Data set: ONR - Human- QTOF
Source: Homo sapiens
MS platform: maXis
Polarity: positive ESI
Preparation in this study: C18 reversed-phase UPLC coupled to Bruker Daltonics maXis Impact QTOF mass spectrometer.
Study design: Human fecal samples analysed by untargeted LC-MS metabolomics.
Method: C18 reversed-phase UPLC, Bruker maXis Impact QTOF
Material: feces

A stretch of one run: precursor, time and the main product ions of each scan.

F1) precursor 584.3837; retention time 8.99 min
164.1128 20
179.1050 34
191.1033 22
261.1440 21
289.1395 19
317.1826 21
558.0254 37
581.3647 50
582.3757 64
584.3824 999

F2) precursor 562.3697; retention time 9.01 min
261.1443 50
281.2961 45
282.2795 178
310.3114 178
559.1308 146
559.4104 194
560.1332 210
560.3628 37
560.4208 81
562.3700 999

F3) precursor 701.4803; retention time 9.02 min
189.1189 21
371.2421 23
427.2452 21
429.2663 22
545.3387 20
631.4189 25
698.4453 52
699.4413 183
699.4770 121
701.4796 999

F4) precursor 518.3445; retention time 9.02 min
133.0863 46
177.1100 28
209.0802 20
281.0505 24
375.2463 20
405.2574 40
515.3382 63
515.3927 291
516.3951 160
518.3431 999

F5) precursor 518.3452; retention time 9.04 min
111.0815 22
133.0831 30
209.0792 43
227.1292 22
281.0504 21
299.0592 34
405.2636 27
515.3919 228
516.3969 79
518.3448 999

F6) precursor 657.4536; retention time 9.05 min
95.0875 23
149.0971 26
171.1029 34
195.1029 31
213.1127 30
397.2280 24
601.4059 29
654.4653 33
655.4376 90
657.4534 999

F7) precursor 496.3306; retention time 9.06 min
89.0640 63
107.0868 55
125.0944 69
171.1024 67
195.1013 57
313.2751 54
493.3542 283
494.3489 117
494.5697 188
496.3278 999

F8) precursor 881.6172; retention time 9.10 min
227.1301 23
781.5231 21
835.4874 21
877.5317 32
878.5190 37
878.5814 53
879.5553 81
881.6180 999

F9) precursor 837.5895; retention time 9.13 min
521.3445 31
523.3576 60
545.3472 26
833.5447 32
834.5212 82
834.5664 59
835.5226 187
837.5930 999

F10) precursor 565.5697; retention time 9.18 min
281.2954 217
282.2781 843
283.2842 330
299.3057 246
309.3244 181
310.3110 999
311.3126 210
327.3341 172
563.3911 310
565.5780 117

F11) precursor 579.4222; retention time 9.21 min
93.0735 46
97.0639 46
123.0431 46
279.1515 40
291.1590 42
467.3305 39
576.3979 263
577.4053 824
579.4230 999

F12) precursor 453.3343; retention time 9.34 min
123.0422 84
193.0836 55
401.2294 62
451.3382 170
453.3363 999

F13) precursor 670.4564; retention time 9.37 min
109.1013 39
227.1292 39
239.1784 40
311.2921 166
312.2993 74
401.2237 46
667.4279 85
667.6285 40
668.4151 47
670.4539 999

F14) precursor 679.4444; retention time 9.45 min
119.0835 69
147.1157 54
195.1003 56
211.0952 100
321.2448 56
491.3322 87
505.3531 118
676.4591 170
677.4554 467
679.4451 999

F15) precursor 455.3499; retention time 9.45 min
81.0700 50
135.0820 34
189.1632 53
453.3362 46
455.3514 999

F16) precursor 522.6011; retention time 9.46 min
137.0936 30
179.1419 28
235.1263 26
519.2814 33
519.3610 117
520.3664 57
522.5985 999

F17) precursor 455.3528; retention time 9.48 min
135.1165 47
387.2498 104
455.3493 999

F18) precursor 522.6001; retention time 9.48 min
81.0727 23
118.9716 29
123.0400 29
135.0797 24
387.2512 164
519.3698 72
522.5980 999

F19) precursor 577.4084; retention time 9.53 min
123.0428 83
319.1518 59
422.3032 74
574.3887 131
575.3928 484
575.9005 53
577.4106 999

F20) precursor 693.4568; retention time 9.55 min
125.0969 33
209.0804 40
211.0961 65
437.2122 111
483.3712 49
505.3495 161
506.3576 40
690.4589 124
691.4516 182
693.4581 999

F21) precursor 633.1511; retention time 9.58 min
184.8886 31
223.0651 42
299.0634 31
355.0760 28
356.0716 31
357.0705 53
358.0684 29
630.4114 29
631.4490 91
633.1508 999

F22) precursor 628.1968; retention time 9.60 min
167.0558 129
223.0637 253
225.0438 184
266.9963 127
281.0506 243
285.0102 318
299.0609 252
355.0708 999
356.0709 327
359.0309 147

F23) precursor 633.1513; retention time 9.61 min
184.8865 26
223.0664 27
283.0524 31
285.0018 27
301.0600 38
311.2933 26
357.0676 58
630.4109 31
631.4260 172
633.1532 999

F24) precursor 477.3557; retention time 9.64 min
184.8875 78
197.0798 43
219.0998 45
363.1786 34
475.3412 121
477.3566 999

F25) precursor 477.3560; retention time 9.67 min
219.1013 55
363.1706 55
474.3540 80
475.3342 87
477.3528 999

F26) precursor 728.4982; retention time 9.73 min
531.3477 24
587.5557 27
725.4906 68
725.8279 95
726.4866 38
728.4961 999

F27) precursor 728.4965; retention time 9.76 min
123.0441 26
137.0594 20
184.8897 45
219.0626 22
725.4850 53
725.8318 52
726.1717 37
726.4572 24
726.5078 30
728.4964 999

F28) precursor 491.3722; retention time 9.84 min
184.8888 180
305.1316 138
361.1920 428
365.1592 147
417.2568 209
489.3560 917
491.3667 999

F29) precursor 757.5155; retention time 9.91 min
123.0422 31
219.1364 24
346.8000 24
755.4955 34
755.5870 28
757.5181 999

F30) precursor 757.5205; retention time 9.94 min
227.1219 20
253.1030 18
284.8162 23
533.3732 24
754.5145 22
755.4543 39
755.5148 41
757.5198 999

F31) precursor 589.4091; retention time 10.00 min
123.0416 98
184.8910 65
263.1594 109
271.1158 79
558.0168 64
586.0511 53
587.3676 77
587.4264 82
587.5490 999
589.4099 628

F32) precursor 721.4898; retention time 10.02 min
81.0708 56
184.8910 48
211.0925 56
216.9219 50
284.8117 63
533.3867 167
718.5149 58
719.4927 131
719.5391 97
721.4864 999

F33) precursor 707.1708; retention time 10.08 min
223.0654 28
301.0584 24
355.0693 56
356.0679 19
357.0677 62
360.0279 25
361.0254 21
703.5236 21
705.4874 71
707.1693 999

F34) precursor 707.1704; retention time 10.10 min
223.0650 20
287.0090 26
299.0635 17
301.0578 16
355.0699 31
356.0677 22
357.0698 35
361.0241 16
705.4858 43
707.1700 999

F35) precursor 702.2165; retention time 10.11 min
223.0650 433
225.0434 196
285.0117 323
299.0626 420
341.0172 180
355.0715 999
356.0696 374
359.0292 505
371.1014 249
429.0887 228

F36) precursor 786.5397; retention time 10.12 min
284.8123 23
344.7679 19
783.5440 41
784.5456 26
786.5385 999

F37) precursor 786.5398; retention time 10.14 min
181.0803 17
284.8156 23
285.8156 17
405.2220 15
786.5402 999

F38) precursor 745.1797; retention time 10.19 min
197.0782 52
253.1053 52
575.4210 52
742.4973 50
743.4747 132
745.1781 999

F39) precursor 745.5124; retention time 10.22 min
193.0882 60
237.1085 73
577.4066 73
742.4939 57
743.3891 56
743.5043 149
745.5141 999

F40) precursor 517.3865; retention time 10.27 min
123.0391 49
184.8860 64
197.0780 57
233.1140 999
234.1187 308
235.1286 189
515.3628 73
515.3994 132
515.4418 219
517.3812 383

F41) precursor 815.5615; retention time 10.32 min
80.9482 15
255.1193 20
267.1198 15
505.3387 22
813.5664 15
815.5637 999

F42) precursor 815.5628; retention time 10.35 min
80.9503 12
284.8072 13
343.7742 15
402.7283 11
813.5589 23
815.5613 999

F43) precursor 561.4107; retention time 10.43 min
80.9480 95
184.8892 89
282.2775 98
310.3131 195
327.3331 62
559.3414 59
559.4155 184
559.4684 82
559.5198 194
561.4120 999

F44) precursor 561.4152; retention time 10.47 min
80.9482 59
184.8891 58
275.1259 56
282.2788 108
310.3105 249
327.3407 53
559.1255 45
559.4214 189
559.5178 131
561.4122 999

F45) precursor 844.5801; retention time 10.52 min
123.0402 27
284.8127 60
342.7745 27
546.6377 25
841.5930 31
844.5811 999

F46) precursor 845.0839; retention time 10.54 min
237.1142 21
447.2885 32
505.3279 20
842.6023 18
843.5781 118
845.0854 999

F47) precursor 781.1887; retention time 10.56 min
167.0536 27
223.0637 42
224.0637 33
285.0125 30
299.0611 36
355.0716 86
356.0700 84
357.0660 72
372.1002 27
781.1881 999

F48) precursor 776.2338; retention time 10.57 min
223.0646 219
281.0509 239
285.0092 242
299.0605 400
355.0709 999
356.0699 375
357.0665 228
359.0273 350
371.1025 377
429.0894 272

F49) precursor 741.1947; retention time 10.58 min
149.0444 358
167.0547 292
221.0838 280
225.0422 253
239.0959 271
281.0522 332
299.0605 999
300.0612 263
359.0287 427
415.0389 192

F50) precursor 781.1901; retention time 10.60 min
299.0625 27
300.0654 27
341.0180 23
355.0714 70
356.0706 44
357.0698 73
372.1025 23
373.1024 30
431.0888 32
781.1895 999

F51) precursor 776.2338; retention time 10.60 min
223.0648 298
281.0515 311
285.0096 266
299.0610 405
341.0199 236
355.0709 999
356.0694 320
357.0709 275
359.0311 325
371.0997 292

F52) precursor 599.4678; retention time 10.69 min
107.9689 26
197.0790 28
317.1724 277
318.1729 45
371.2257 23
411.3617 999
412.3640 333
413.3719 46
596.3926 30

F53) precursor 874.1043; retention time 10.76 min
181.0857 38
190.8976 31
254.8226 25
369.7928 29
872.5954 99
874.1022 999

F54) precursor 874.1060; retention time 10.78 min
90.9784 23
271.1221 23
447.2979 18
872.5987 58
874.1034 999

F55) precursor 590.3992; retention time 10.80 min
123.0424 42
142.9371 88
197.0777 49
255.1266 43
310.3092 49
421.2342 39
587.4630 124
587.5424 226
588.5558 111
590.3991 999

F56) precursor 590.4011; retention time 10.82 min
267.1178 39
305.1705 55
310.3103 93
421.2234 49
587.4347 51
587.5518 252
588.5601 172
590.3991 999

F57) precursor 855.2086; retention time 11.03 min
223.0646 69
285.0121 63
299.0615 119
355.0679 296
356.0697 213
357.0700 209
358.0713 86
371.1066 83
373.0990 92
855.2083 999

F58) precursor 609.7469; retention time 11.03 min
123.0424 50
197.0810 38
223.0614 27
295.1523 31
371.1638 25
606.6759 27
607.3254 35
607.4100 26
607.5235 27
609.7462 999

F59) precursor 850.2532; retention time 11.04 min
223.0646 136
281.0513 134
299.0623 311
355.0709 999
356.0700 363
357.0695 191
359.0285 234
371.1002 312
372.1021 170
429.0884 310

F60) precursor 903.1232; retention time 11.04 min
123.0387 25
197.0828 26
901.6201 38
903.1270 999

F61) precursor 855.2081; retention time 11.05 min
223.0624 101
282.0512 91
299.0635 135
300.0646 80
355.0713 305
356.0701 234
357.0676 310
359.0241 88
360.0283 96
855.2086 999

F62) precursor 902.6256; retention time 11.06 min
197.0734 30
253.1034 30
271.1186 37
902.6230 999

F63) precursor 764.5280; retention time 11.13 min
181.0853 70
209.0777 60
211.0917 31
281.1320 50
329.1562 32
335.1884 32
535.3326 35
761.5348 72
764.5294 999

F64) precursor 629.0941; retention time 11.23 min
123.0419 23
191.0303 24
197.0800 33
209.0774 26
223.0957 22
317.1709 103
318.1735 38
355.0756 24
626.3990 34
629.0931 999

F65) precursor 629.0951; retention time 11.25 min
123.0418 28
158.9622 18
223.0941 19
255.1219 22
295.1500 19
317.1739 71
355.0759 18
409.2672 23
626.3234 22
629.0949 999

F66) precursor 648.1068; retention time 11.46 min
80.9481 30
181.0806 20
197.0759 31
239.1211 21
251.1288 27
267.1227 26
329.1673 20
351.2259 19
645.4814 32
648.1064 999

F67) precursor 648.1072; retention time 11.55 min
80.9503 11
123.0426 12
137.0546 10
181.0834 11
195.0981 12
197.0804 9
221.1135 10
225.1075 10
645.5149 10
648.1069 999

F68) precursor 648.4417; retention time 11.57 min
123.0450 7
137.0606 10
235.1281 7
311.1864 6
313.1896 6
447.2949 11
563.3820 6
621.4312 7
645.5615 8
648.4415 999

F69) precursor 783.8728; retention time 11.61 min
107.9667 49
223.0941 71
226.9482 55
780.4249 59
781.1882 93
782.1739 76
783.8741 999

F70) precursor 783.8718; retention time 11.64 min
179.0651 39
184.8896 42
325.1624 37
551.2655 36
764.1935 38
781.1819 59
782.2020 99
783.8711 999

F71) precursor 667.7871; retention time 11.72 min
123.0436 68
158.9621 28
181.0838 34
197.0818 34
237.1132 29
307.1580 31
311.2961 55
665.4213 43
665.5775 45
667.7886 999

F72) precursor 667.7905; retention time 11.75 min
90.9790 21
107.9666 26
137.0618 19
140.0706 19
179.0715 15
223.0943 15
664.4688 17
665.4130 21
665.5711 35
667.7881 999

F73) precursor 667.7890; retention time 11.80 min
123.0432 14
216.9230 20
223.0936 11
311.2968 31
447.2948 10
467.3125 13
505.3439 13
663.1558 10
665.3544 11
667.7895 999

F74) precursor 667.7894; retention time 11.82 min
123.0421 11
181.0823 10
223.1341 9
226.9466 9
311.2984 22
312.3034 10
363.1745 10
438.7872 10
665.4292 9
667.7881 999

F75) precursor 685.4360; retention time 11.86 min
123.0412 62
197.0748 76
329.1682 41
667.4540 134
667.7896 177
683.3286 57
683.3999 43
683.4407 47
683.5696 49
685.4385 999

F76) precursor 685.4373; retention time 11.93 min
685.4373 999

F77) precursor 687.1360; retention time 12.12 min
90.9765 15
175.0360 14
226.9497 21
684.4484 14
685.3484 12
685.4360 563
687.1352 999

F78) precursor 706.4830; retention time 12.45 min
90.9793 20
107.9674 12
132.9869 12
184.8951 16
226.9538 20
451.2253 13
692.1150 12
703.5618 19
706.4838 999

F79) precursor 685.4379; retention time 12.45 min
123.0393 61
137.0556 51
158.9639 47
175.0364 55
197.0761 59
226.9518 47
251.1245 45
381.1934 56
683.4299 84
685.4351 999

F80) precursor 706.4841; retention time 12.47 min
123.0416 15
132.9848 14
162.9963 11
181.0815 16
226.9482 20
309.0924 10
686.7991 13
687.1309 15
704.4856 11
706.4826 999

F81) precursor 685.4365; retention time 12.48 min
132.9841 51
137.0551 61
158.9649 51
193.0777 55
255.1219 50
295.1529 56
329.1552 68
683.4481 105
683.6276 81
685.4399 999

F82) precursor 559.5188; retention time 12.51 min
123.0437 82
158.9651 54
181.0831 86
193.0852 50
255.1183 44
289.1369 40
427.2267 41
557.2997 47
557.4785 41
559.5179 999

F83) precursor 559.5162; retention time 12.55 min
90.9738 75
123.0394 55
137.0564 59
158.9665 59
181.0815 65
226.9494 44
237.1121 41
557.2968 45
557.4160 62
559.5168 999

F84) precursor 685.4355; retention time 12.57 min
107.9683 73
137.0558 56
179.0641 62
195.0978 54
197.0799 96
226.9506 139
279.1600 45
683.4266 99
683.6318 104
685.4354 999

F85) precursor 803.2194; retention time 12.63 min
107.9680 36
123.0444 29
132.9859 30
158.9636 65
197.0762 35
209.0828 28
226.9509 98
265.1069 29
277.1422 30
803.2196 999

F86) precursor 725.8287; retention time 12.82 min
209.0768 26
223.0931 24
226.9480 33
335.1857 29
353.1558 30
383.1578 29
397.1864 24
685.4364 289
686.4435 178
725.8295 999

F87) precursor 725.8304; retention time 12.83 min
90.9805 26
158.9640 34
181.0831 20
197.0793 20
277.1419 19
685.4364 263
686.4391 129
687.4478 41
706.1443 40
725.8299 999

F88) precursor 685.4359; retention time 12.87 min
123.0417 60
177.0880 45
197.0774 117
205.0400 47
211.0946 50
217.1173 65
225.0772 43
226.9531 57
683.4405 69
685.4371 999

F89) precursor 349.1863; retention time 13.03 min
235.0938 81
293.1373 108
331.1859 44
347.1705 229
349.1857 999

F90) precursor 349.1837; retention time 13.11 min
90.9768 49
184.8897 98
293.1367 71
347.1693 165
349.1843 999

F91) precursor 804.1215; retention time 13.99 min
181.0849 155
183.0984 999
184.1056 64
198.0150 52
644.0124 116
715.9802 48
